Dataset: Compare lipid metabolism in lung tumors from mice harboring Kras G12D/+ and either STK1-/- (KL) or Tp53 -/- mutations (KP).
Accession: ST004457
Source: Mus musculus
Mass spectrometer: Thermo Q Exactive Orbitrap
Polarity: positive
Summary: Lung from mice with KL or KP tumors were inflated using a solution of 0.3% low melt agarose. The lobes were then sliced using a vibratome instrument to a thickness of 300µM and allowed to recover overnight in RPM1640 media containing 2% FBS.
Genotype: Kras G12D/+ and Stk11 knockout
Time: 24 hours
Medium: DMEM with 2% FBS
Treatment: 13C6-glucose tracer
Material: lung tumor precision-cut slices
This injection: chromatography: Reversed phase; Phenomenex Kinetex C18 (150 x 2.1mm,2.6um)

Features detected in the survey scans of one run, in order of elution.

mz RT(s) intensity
1483.093 698 2.8e6
1444.036 698 2.8e6
1448.050 698 1.4e6
769.598 698 1.0e6
935.631 698 9.3e5
714.542 699 4.2e6
771.563 699 3.2e6
1450.083 699 2.5e6
655.565 699 2.2e6
932.621 699 2.2e6
704.522 699 1.5e6
791.532 699 1.1e6
771.604 699 1.0e6
763.509 699 8.4e5
608.560 699 6.4e6
747.563 699 5.7e6
1491.104 699 5.6e6
720.495 699 5.5e6
822.745 699 5.5e6
741.515 699 5.0e6
777.563 699 4.9e6
788.521 699 3.3e6
800.610 699 2.4e6
832.778 699 2.2e6
834.582 699 2.2e6
658.575 699 1.5e6
880.585 699 1.0e6
814.559 700 6.5e6
664.490 700 6.5e6
827.761 700 3.0e6
667.501 700 2.4e6
678.543 700 2.2e6
765.525 700 1.8e6
657.235 700 1.7e6
924.801 700 1.2e6
767.532 700 1.2e6
814.983 700 1.2e6
927.811 700 1.2e6
705.525 700 1.1e6
737.587 700 1.1e6
972.734 700 9.0e5
763.530 700 8.8e5
578.522 700 8.7e5
930.848 700 8.3e5
696.496 700 7.4e6
762.506 700 1.5e6
1496.098 700 1.3e6
672.495 700 1.0e6
543.547 701 6.4e6
1477.096 701 1.5e6
723.516 701 1.3e6
1428.040 701 1.3e6
1542.129 701 1.1e6
923.779 701 1.0e6
1476.093 701 9.5e5
716.557 701 5.2e6
1435.119 701 4.6e6
740.522 701 3.7e6
1473.065 701 1.5e6
1459.155 701 1.3e6
1509.110 701 1.3e6
743.532 701 9.0e5
518.492 702 4.6e6
1470.053 702 1.1e6
536.503 702 3.5e6
1524.110 702 2.7e6
755.629 702 2.6e6
759.643 702 2.4e6
754.626 702 1.9e6
761.650 702 1.6e6
1109.819 702 1.1e6
751.616 703 6.7e6
1484.165 703 2.0e6
1491.188 703 1.3e6
1473.129 703 5.8e6
763.657 703 1.4e6
1493.196 703 8.7e5
1522.104 704 3.7e6
1486.173 704 9.4e5
1483.162 704 4.5e6
1110.822 704 7.4e5
770.509 705 1.8e6
760.647 705 1.7e6
1488.180 705 7.8e5
713.617 705 2.2e6
698.512 705 2.1e6
715.623 705 2.1e6
753.623 705 2.0e6
1472.062 705 9.0e5
725.656 705 8.9e5
770.569 706 2.2e6
742.273 706 2.0e6
723.019 706 1.7e6
896.769 706 5.5e6
831.775 706 3.2e6
717.630 706 2.8e6
835.788 706 2.6e6
794.569 706 2.0e6
719.638 706 1.9e6
717.561 706 1.9e6
900.801 706 1.7e6
746.511 706 9.3e5
693.516 707 6.5e6
898.766 707 6.4e6
828.764 707 3.4e6
822.600 707 2.5e6
906.790 707 1.3e6
766.573 707 7.1e6
830.771 707 2.2e6
549.487 707 1.7e6
924.801 707 1.6e6
903.811 707 1.6e6
927.810 707 1.3e6
973.796 707 1.2e6
970.785 707 1.1e6
1511.151 708 2.3e6
768.552 708 1.5e6
714.620 708 1.4e6
928.832 708 1.1e6
837.794 708 1.1e6
762.600 708 1.0e6
721.644 708 9.3e5
556.529 708 8.9e5
717.590 709 7.0e6
1496.065 709 4.4e6
825.631 709 2.1e6
1549.148 709 2.1e6
831.560 709 2.0e6
704.558 709 1.9e6
815.597 709 6.3e6
840.573 709 3.2e6
1563.117 709 1.5e6
946.783 709 1.4e6
773.578 709 1.3e6
1627.181 709 1.3e6
1623.167 709 1.2e6
844.525 710 1.1e6
1562.112 710 8.6e5
705.562 710 7.6e5
1452.098 711 6.5e6
1488.099 711 3.9e6
735.602 711 2.0e6
734.600 711 1.8e6
1602.177 711 1.2e6
1570.083 711 4.3e6
1573.091 711 3.3e6
731.590 711 2.9e6
726.573 711 2.7e6
1576.171 711 2.4e6
623.503 711 1.6e6
737.610 711 1.6e6
1581.187 711 1.5e6
1494.128 712 6.4e6
804.551 712 5.2e6
1482.129 712 3.7e6
730.587 712 2.5e6
779.572 712 2.2e6
797.619 712 7.5e6
793.605 712 7.2e6
791.598 712 5.4e6
792.602 712 4.4e6
1549.092 712 4.3e6
1557.186 712 2.7e6
1509.134 712 1.9e6
775.559 712 1.8e6
773.551 712 1.2e6
1487.141 712 1.1e6
1546.083 713 6.9e6
727.576 713 2.5e6
777.564 713 2.2e6
1575.165 713 1.9e6
778.635 713 1.6e6
698.569 713 1.5e6
1484.137 713 1.3e6
796.615 713 5.1e6
1578.177 713 2.0e6
696.562 713 1.5e6
1552.104 713 1.4e6
700.575 713 1.3e6
796.523 713 1.2e6
1472.105 714 3.3e6
1480.073 714 2.9e6
801.632 714 1.8e6
866.626 714 1.5e6
747.516 714 7.8e5
778.572 714 1.4e6
1505.077 714 1.3e6
1448.106 715 6.7e6
1556.183 715 3.1e6
748.547 715 1.2e6
791.578 715 8.1e5
1455.136 715 2.4e6
727.559 715 1.5e6
749.611 715 1.2e6
1504.036 715 1.1e6
1507.049 715 1.0e6
753.565 716 2.8e6
725.552 716 1.1e6
1460.151 716 1.0e6
602.513 716 9.2e5
